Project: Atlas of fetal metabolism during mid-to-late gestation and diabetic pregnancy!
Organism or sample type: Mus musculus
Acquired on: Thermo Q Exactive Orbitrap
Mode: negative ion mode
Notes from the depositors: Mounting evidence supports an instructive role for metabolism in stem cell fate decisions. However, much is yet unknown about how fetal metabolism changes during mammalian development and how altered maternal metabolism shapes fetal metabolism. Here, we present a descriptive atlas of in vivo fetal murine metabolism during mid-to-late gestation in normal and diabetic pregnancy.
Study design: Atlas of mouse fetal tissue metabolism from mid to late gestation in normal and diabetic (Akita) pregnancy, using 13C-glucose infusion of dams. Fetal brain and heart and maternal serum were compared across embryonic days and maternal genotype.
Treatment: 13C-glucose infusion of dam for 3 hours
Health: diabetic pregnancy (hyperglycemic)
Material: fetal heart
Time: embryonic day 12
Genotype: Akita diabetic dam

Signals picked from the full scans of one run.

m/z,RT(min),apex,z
196.975,13.13,1.6e4,-
209.008,13.19,3.5e4,-
163.986,13.19,9.6e3,-
339.855,13.24,7.2e3,-
182.930,13.30,4.0e4,-
317.873,13.30,2.3e4,-
166.076,13.30,1.4e4,-
153.066,13.30,1.4e4,-
184.994,13.30,9.1e3,-
360.887,13.30,7.5e3,-
219.939,13.36,1.4e4,-
186.932,13.42,7.4e3,-
94.992,13.48,1.5e5,-
185.025,13.48,8.9e3,-
200.941,13.53,1.5e4,-
166.060,13.53,1.1e4,-
174.917,13.53,1.0e4,-
123.901,13.53,8.6e3,-
234.871,13.53,7.2e3,-
187.119,13.59,1.8e5,1
182.935,13.59,7.9e4,-
182.987,13.59,6.1e4,-
209.101,13.59,3.4e4,-
184.931,13.59,2.6e4,-
320.895,13.59,1.4e4,-
240.889,13.59,1.2e4,-
249.094,13.59,1.0e4,-
196.927,13.59,8.1e3,-
440.005,13.59,7.4e3,-
184.893,13.65,1.2e4,-
94.992,13.70,1.7e5,-
206.046,13.70,1.3e5,-
225.003,13.70,5.1e4,-
182.942,13.70,1.2e4,-
180.988,13.70,1.0e4,-
241.993,13.76,3.3e4,-
182.931,13.76,2.8e4,-
174.953,13.76,1.0e4,-
386.181,13.76,7.1e3,-
184.937,13.82,2.3e4,-
